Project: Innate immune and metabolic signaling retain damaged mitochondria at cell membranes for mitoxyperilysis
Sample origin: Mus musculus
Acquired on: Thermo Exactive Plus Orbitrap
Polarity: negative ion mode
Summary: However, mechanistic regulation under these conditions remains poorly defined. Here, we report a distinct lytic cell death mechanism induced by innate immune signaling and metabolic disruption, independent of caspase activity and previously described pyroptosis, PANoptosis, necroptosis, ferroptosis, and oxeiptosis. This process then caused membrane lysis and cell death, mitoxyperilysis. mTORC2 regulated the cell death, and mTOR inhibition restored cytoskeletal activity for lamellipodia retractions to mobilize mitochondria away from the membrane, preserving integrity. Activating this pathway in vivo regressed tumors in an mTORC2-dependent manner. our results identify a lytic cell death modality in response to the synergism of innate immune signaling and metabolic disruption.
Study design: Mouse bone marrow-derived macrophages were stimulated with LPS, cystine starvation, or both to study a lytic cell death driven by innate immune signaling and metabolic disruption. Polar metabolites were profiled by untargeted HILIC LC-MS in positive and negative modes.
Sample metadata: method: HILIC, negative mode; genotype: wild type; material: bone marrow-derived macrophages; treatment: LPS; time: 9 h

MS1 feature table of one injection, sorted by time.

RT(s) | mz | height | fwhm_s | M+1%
604 | 766.520 | 4.3e5 | 10 | 45
604 | 700.531 | 3.8e5 | 17 | 39
604 | 742.541 | 3.2e5 | 12 | 44
604 | 138.056 | 3.0e5 | 14 | -
604 | 376.134 | 2.2e5 | 12 | -
604 | 223.798 | 2.1e5 | 50 | -
604 | 412.110 | 1.5e5 | 10 | -
604 | 142.051 | 1.1e5 | 14 | -
604 | 381.149 | 1.1e5 | 33 | -
604 | 672.498 | 1.0e5 | 10 | 48
604 | 148.044 | 9.3e4 | 17 | -
604 | 792.579 | 7.5e4 | 7 | -
604 | 728.563 | 7.0e4 | 17 | -
604 | 306.093 | 6.8e4 | 26 | -
604 | 164.839 | 6.2e4 | 22 | -
604 | 740.526 | 5.5e4 | 12 | -
604 | 414.107 | 4.9e4 | 10 | -
604 | 791.565 | 4.3e4 | 14 | -
606 | 135.895 | 3.0e5 | 41 | -
606 | 192.034 | 3.0e5 | 17 | -
606 | 768.535 | 2.1e5 | 12 | 50
606 | 744.558 | 1.6e5 | 17 | 64
606 | 181.000 | 1.5e5 | 29 | -
606 | 132.900 | 1.3e5 | 43 | -
606 | 145.051 | 1.2e5 | 29 | -
606 | 455.241 | 1.0e5 | 17 | -
606 | 149.028 | 6.6e4 | 29 | -
606 | 129.092 | 5.7e4 | 29 | -
606 | 199.098 | 5.3e4 | 58 | -
606 | 256.101 | 4.7e4 | 10 | -
606 | 277.007 | 4.4e4 | 65 | -
606 | 754.520 | 4.1e4 | 10 | -
609 | 498.289 | 1.2e6 | 12 | 26
609 | 740.503 | 4.1e5 | 10 | 36
609 | 716.526 | 3.2e5 | 14 | 44
609 | 270.117 | 3.1e5 | 46 | 14
609 | 714.511 | 1.3e5 | 10 | -
609 | 552.273 | 6.4e4 | 12 | -
609 | 378.149 | 6.0e4 | 12 | -
609 | 170.997 | 4.3e4 | 41 | -
